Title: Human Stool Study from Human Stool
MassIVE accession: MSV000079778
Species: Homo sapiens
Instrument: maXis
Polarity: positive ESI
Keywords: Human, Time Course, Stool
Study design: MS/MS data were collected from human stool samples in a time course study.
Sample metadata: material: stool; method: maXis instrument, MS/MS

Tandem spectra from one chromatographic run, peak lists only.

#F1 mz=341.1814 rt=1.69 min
160.0763 26
166.0815 14
169.0992 16
172.0706 20
173.0614 13
181.0956 13
182.1135 13
183.0769 14
211.0888 16
226.1183 18
239.1341 17
294.1326 15
298.1056 13
341.1814 100

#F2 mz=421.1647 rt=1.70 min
103.0574 16
120.0799 14
136.0756 16
211.0798 100
243.0724 14
285.0631 13
291.1317 14
337.1760 13
347.1301 15
357.2043 14
401.2007 19
419.1479 14
419.1793 15
421.1654 36

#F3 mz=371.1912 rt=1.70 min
130.0514 14
134.1014 20
144.0646 16
156.0984 17
165.0628 14
176.0948 13
198.1074 14
199.1195 14
199.1807 13
254.1250 12
254.1631 12
329.0143 12
369.1364 15
371.1912 100

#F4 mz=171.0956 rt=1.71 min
93.0616 13
117.0567 51
118.0682 25
130.0647 16
134.0982 21
143.0724 18
144.0446 18
145.0516 24
146.0594 69
147.0652 16
158.0603 42
159.0640 25
160.0753 100
161.0805 18

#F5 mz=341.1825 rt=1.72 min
119.0464 8
136.0791 12
143.0773 10
146.0966 11
150.0902 11
160.0723 9
162.0866 9
172.0780 10
173.0834 10
184.0753 10
189.0755 8
198.0904 14
226.1243 11
341.1818 100

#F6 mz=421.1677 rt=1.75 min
120.0808 17
129.0714 14
129.1001 14
136.0718 22
187.0891 13
211.0822 100
212.0847 13
230.0819 13
273.1247 20
277.1075 13
306.1203 18
339.1924 21
347.1267 15
421.1664 25

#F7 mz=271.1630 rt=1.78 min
109.0755 23
116.0723 21
120.0762 33
121.0719 22
129.1045 38
136.0755 29
150.1057 23
153.0996 20
178.0789 25
181.0853 20
228.1019 28
256.1129 26
269.1520 19
271.1616 100

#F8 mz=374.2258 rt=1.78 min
129.1041 31
130.0836 24
132.0786 28
148.0574 24
149.0063 34
199.1767 53
212.1002 28
221.0792 24
243.1327 26
245.0720 26
313.0475 24
344.1912 24
372.1487 36
372.1929 100

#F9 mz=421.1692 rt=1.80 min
130.0634 23
136.0778 33
181.0583 23
186.0593 22
208.0518 27
211.0800 100
216.0950 25
249.1631 25
291.1309 22
347.1303 45
357.2014 24
375.1877 27
419.2061 25
421.1656 72

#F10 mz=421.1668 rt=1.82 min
136.0759 66
144.0973 31
170.0602 28
175.0367 27
181.0466 31
185.0915 29
211.0816 55
212.0928 29
218.0751 27
234.1564 26
347.1295 27
375.2147 29
419.1429 28
421.1680 100

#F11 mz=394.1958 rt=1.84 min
120.0805 100
127.0431 14
136.0751 34
139.0344 14
145.0796 14
146.0608 16
167.0888 14
187.0770 17
219.1482 18
238.0936 15
249.1600 16
267.0173 15
317.1092 15
334.1869 15

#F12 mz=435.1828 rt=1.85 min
127.0402 32
128.0688 31
129.0983 46
144.0770 34
170.0564 29
173.0961 34
173.1288 80
187.0992 29
195.0736 35
224.0896 32
235.1408 29
245.1848 34
433.1416 33
435.1815 100

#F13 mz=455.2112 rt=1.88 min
120.0816 21
130.1035 17
136.0786 18
147.0700 19
195.0764 93
196.0808 19
223.0690 100
241.0872 17
245.1081 24
251.1025 18
268.1307 17
294.1510 23
322.1341 18
455.2176 22

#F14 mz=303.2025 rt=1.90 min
116.0798 26
126.1014 33
128.0742 36
142.0947 54
160.1066 29
170.0582 22
171.0771 69
184.0391 25
187.1192 58
205.1298 57
255.0727 21
283.0692 30
285.1883 31
303.2022 100

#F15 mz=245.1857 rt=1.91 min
99.0636 17
128.0619 22
129.0688 20
129.0972 25
130.0661 35
144.0794 31
146.0590 20
155.0692 25
156.0811 100
160.0792 17
170.0562 18
172.0759 19
174.0913 18
214.0876 45

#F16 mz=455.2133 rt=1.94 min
116.0681 18
121.0767 13
144.0794 14
177.1038 16
187.0964 14
195.0749 60
197.1249 15
213.0915 14
223.0711 100
245.1100 19
282.0658 14
294.1455 25
313.1563 14
322.1379 14

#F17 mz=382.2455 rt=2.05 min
110.0717 100
120.0810 26
155.0697 27
166.0842 20
173.0806 36
178.1355 77
182.1116 25
223.1555 76
234.0697 24
277.1491 22
278.0792 24
331.2084 29
362.1460 24
380.1724 30

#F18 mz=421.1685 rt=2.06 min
102.0574 11
120.0815 16
136.0583 13
173.1246 20
193.0944 12
201.0563 11
235.1143 13
236.0858 11
240.1007 11
245.0954 11
291.1353 13
334.0393 11
361.1378 18
421.1691 100

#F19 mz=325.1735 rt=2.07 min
145.0721 20
147.0894 22
148.0746 19
162.0899 18
176.0718 31
189.1001 28
207.1115 99
210.1156 34
211.1554 18
225.1234 17
280.1661 32
308.0294 18
323.1771 24
325.1765 100

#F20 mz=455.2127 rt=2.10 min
101.0678 14
120.0820 19
168.1010 13
179.0777 19
195.0761 70
196.0752 14
223.0704 100
226.0847 13
235.0851 13
244.0656 17
245.1114 29
255.1094 15
256.1025 14
294.1418 13

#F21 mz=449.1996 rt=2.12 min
120.0807 22
127.0384 15
136.0752 21
156.0997 12
164.0733 16
173.1319 20
178.0774 12
201.1215 12
207.0548 13
213.0752 12
229.1145 17
246.0841 13
313.0872 12
449.1985 100

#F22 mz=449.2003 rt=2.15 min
102.0573 9
129.1050 10
165.0649 9
185.0997 9
192.1027 9
207.0659 14
233.0841 11
237.1216 10
258.0752 13
261.1035 13
331.0201 10
352.1154 9
447.1775 16
449.1998 100

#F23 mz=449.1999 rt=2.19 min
139.0414 8
145.0690 8
152.0502 8
194.1068 8
201.1203 9
213.0742 13
214.0889 13
231.1150 21
239.0216 10
244.0947 8
251.1123 8
288.1269 9
447.1426 8
449.2009 100

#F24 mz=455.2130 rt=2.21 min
116.0676 18
120.0400 12
129.1050 15
158.0987 15
195.0751 81
196.0791 15
214.0837 16
223.0720 100
224.0751 15
231.1127 20
245.1088 36
294.1418 22
322.1387 15
358.1125 13

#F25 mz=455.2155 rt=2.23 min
116.0708 19
150.0516 12
158.0957 29
167.0863 12
195.0765 71
196.0755 16
198.1096 10
215.1332 11
223.0715 100
224.0734 15
231.1130 15
245.1128 22
294.1470 22
322.1435 16

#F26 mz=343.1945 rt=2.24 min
129.1013 28
136.0783 25
140.0693 35
141.1013 36
155.0154 31
155.1174 30
186.1244 56
197.0262 58
198.1141 27
215.1418 26
226.1137 26
325.1401 28
341.1823 43
343.1932 100

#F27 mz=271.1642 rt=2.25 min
98.0958 10
108.0444 18
126.0512 8
126.0897 11
135.1030 8
136.0739 16
143.0720 8
152.0708 10
156.0790 10
164.0652 7
171.1123 17
184.0781 13
227.1218 7
271.1653 100

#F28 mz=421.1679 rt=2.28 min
110.0712 19
124.0739 18
149.0826 18
160.0729 20
163.0852 18
170.0593 19
173.0924 18
173.1278 42
186.0935 23
200.1257 19
231.1065 19
337.1818 21
361.1564 25
421.1698 100

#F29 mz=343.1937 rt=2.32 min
102.0566 28
120.0831 20
129.1048 33
141.1025 33
146.0918 20
152.0709 17
155.0123 21
168.1113 23
197.0321 23
198.1093 21
199.0706 20
295.1626 19
341.1834 49
343.1967 100

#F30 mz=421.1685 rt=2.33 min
102.0534 10
130.0867 16
136.0764 14
139.0431 11
147.1109 12
152.0926 10
156.0767 12
158.0953 19
173.0561 12
231.1120 18
282.1179 10
355.1895 14
403.1561 18
421.1689 100

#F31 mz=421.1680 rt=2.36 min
139.0443 34
141.0630 20
158.0961 36
179.0916 21
196.1427 24
197.0925 20
207.1098 22
223.1065 24
267.1069 22
300.1392 20
339.0849 25
361.1469 20
403.1501 31
421.1703 100

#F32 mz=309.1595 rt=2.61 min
110.0712 30
116.0684 26
122.0615 26
136.0725 34
145.0721 27
164.0658 25
175.0773 31
176.0742 30
184.0652 29
200.0573 27
253.0952 26
293.1555 27
307.1661 42
309.1576 100

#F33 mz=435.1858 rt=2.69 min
120.0813 26
129.1030 35
136.0761 40
149.0683 34
156.0715 32
162.0597 26
169.0804 27
179.0836 26
195.0754 50
201.0685 26
223.0719 74
263.1204 30
333.0845 31
435.1855 100

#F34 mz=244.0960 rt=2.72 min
96.0450 33
103.0539 72
108.0507 21
131.0506 22
140.0707 26
151.0816 44
158.0937 23
169.0711 30
170.0616 26
185.0713 25
197.0697 100
198.0522 22
215.0829 54
216.0869 22

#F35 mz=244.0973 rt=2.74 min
96.0452 24
103.0541 65
140.0517 22
144.0783 22
156.0726 18
167.0760 18
168.0762 33
169.0783 21
170.0618 36
171.1035 20
179.0614 29
182.0957 29
197.0710 74
215.0839 100

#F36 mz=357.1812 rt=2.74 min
107.0496 16
110.0714 17
129.1006 45
148.1138 19
152.1049 23
156.0814 32
166.0860 16
176.0699 20
182.1248 18
183.0939 19
229.0963 22
242.1180 16
339.1594 25
357.1808 100

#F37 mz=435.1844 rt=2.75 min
116.0723 29
130.0631 29
136.0753 44
163.0867 43
176.0720 30
195.0761 98
196.0819 26
207.0769 32
223.0700 96
229.1160 27
231.1096 36
263.1157 46
327.1053 25
435.1866 100

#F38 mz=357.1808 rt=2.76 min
123.0417 21
128.0686 20
129.1028 27
138.0889 19
152.1053 22
156.0813 52
183.1133 22
196.1051 21
198.1151 24
229.0913 22
251.1418 20
266.1222 27
355.2022 29
357.1777 100

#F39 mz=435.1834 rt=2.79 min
120.0818 12
136.0774 23
188.0678 17
195.0745 41
205.0961 16
213.1219 17
223.0733 30
233.0925 14
263.1140 13
265.1257 12
361.1450 24
417.1581 12
433.1654 14
435.1840 100

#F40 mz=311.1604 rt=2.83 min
111.0546 15
120.0811 12
165.0485 23
166.0860 12
193.0976 25
194.1038 13
209.1273 21
211.0537 19
211.1060 22
212.1079 12
292.1518 11
293.1469 14
309.1821 18
311.1598 100

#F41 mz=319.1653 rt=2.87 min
95.0501 5
119.0606 15
130.0659 5
188.1056 5
195.0905 17
197.0569 6
203.0919 11
206.0852 7
219.1122 75
220.1161 15
238.1113 5
255.1196 9
299.1039 7
319.1654 100

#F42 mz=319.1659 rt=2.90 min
119.0603 37
120.0813 19
134.0603 12
164.0788 17
173.1291 12
176.0769 14
187.0860 14
195.0913 62
196.0936 17
206.0804 17
219.1124 83
245.0850 12
317.1505 13
319.1647 100

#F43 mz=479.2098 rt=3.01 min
120.0800 23
129.1029 16
136.0757 47
173.1288 15
193.0951 18
201.1223 17
235.1432 23
237.1213 24
263.1352 13
267.1323 12
270.0938 13
405.1734 27
477.1915 15
479.2080 100

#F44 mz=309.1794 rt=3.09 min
110.0727 27
120.0788 33
135.0871 23
136.0781 23
139.0387 22
161.0528 28
172.0806 22
180.1031 27
181.0576 22
193.0966 49
196.0890 23
209.1289 68
293.1508 33
309.1820 100

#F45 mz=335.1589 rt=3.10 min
103.0572 5
120.0796 17
121.0843 5
129.1024 6
135.0558 29
146.0947 8
161.0603 6
174.1265 5
201.1203 5
229.1533 5
235.1080 100
236.1077 17
237.1177 5
335.1587 86

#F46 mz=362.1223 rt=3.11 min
110.0685 26
112.0763 27
120.0807 35
123.0439 55
129.1021 41
136.0758 28
163.0397 69
165.0575 29
207.0769 28
219.1490 29
221.1242 32
235.0747 100
253.0830 33
303.1317 26

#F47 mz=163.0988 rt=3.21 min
90.0473 5
117.0571 52
118.0644 23
129.0563 5
130.0647 19
145.0511 38
146.0589 56
147.0639 11
154.0618 5
156.0679 6
158.0605 30
159.0667 28
160.0751 100
161.0786 10

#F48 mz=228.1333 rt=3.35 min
127.0510 5
128.0514 5
153.0548 4
154.0641 40
155.0653 9
158.0958 4
168.0781 4
180.0683 7
181.0755 100
182.0792 17
183.0871 5
199.0860 49
200.0897 12
210.0720 4

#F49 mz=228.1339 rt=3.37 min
117.0547 14
128.0494 7
153.0581 9
154.0644 57
155.0654 16
163.0394 9
167.0727 10
179.0593 7
180.0708 10
181.0762 100
182.0802 25
184.0457 8
199.0869 79
200.0886 11

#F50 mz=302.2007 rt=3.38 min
100.0765 6
110.0724 5
112.0761 14
132.1026 8
140.0695 7
143.1180 100
144.1200 8
148.1135 5
184.1319 8
238.1767 10
248.1635 6
266.1708 11
300.1263 4
302.1983 9

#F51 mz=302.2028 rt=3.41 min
100.0756 7
101.0593 4
112.0764 11
120.0810 9
132.1027 4
140.0703 12
143.1177 100
144.1207 12
156.0803 5
166.1217 5
171.1133 4
184.1331 7
238.1817 7
266.1769 6

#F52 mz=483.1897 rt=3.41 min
130.0652 21
150.0552 100
152.0701 22
157.0760 8
159.0920 15
249.1016 12
263.1176 20
281.1297 64
282.1318 8
290.1269 10
317.1144 39
318.1228 15
319.1083 8
334.1391 16

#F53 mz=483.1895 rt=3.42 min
130.0656 20
144.0828 9
150.0556 100
152.0699 16
159.0923 21
249.1011 11
263.1169 16
281.1293 34
301.0979 9
317.1142 29
318.1199 18
319.1112 10
334.1443 12
336.1358 12

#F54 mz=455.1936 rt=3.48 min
120.0814 12
122.0594 12
150.0545 100
151.0577 14
152.0706 24
159.0920 37
215.1390 18
229.1550 12
263.1166 12
281.1276 36
289.1204 25
306.1460 12
318.1167 11
336.1389 12

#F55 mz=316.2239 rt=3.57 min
110.0689 28
120.0819 29
152.0649 29
157.1341 100
160.0814 27
186.0892 26
187.0806 26
211.0846 35
228.1037 24
235.0816 76
242.0520 27
243.0923 28
251.1015 26
270.1169 27

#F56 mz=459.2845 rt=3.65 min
116.0692 32
120.0820 42
130.0862 39
136.0757 52
166.0878 30
171.0764 30
180.0967 33
201.1254 100
215.1429 56
229.1220 71
229.1509 50
303.0493 29
457.2108 31
457.2423 31

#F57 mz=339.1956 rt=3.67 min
126.0921 7
136.0765 17
137.0613 4
137.0838 3
151.0764 8
154.0887 3
164.0717 8
165.0563 3
181.0974 5
182.0816 8
194.1199 6
196.0985 100
197.0831 30
198.0890 3

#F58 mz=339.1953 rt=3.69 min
120.0813 4
126.0923 9
134.0970 6
136.0773 17
137.0604 5
137.0839 6
151.0767 8
163.0877 13
164.0728 16
181.0983 15
194.1196 4
196.0990 100
197.0830 23
323.1812 4

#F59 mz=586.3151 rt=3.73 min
183.1145 7
185.1654 9
201.1255 10
215.1419 37
229.1214 7
229.1585 7
231.0999 100
231.1734 7
232.1040 19
243.1358 55
244.1381 11
245.1195 8
356.2188 8
357.1796 7

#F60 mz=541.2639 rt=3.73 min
120.0822 14
157.1347 13
181.0551 11
185.1277 11
229.1581 30
243.1389 16
245.1160 13
332.2255 12
397.2858 12
415.3014 45
416.2996 21
461.3043 100
462.3112 26
541.2656 27
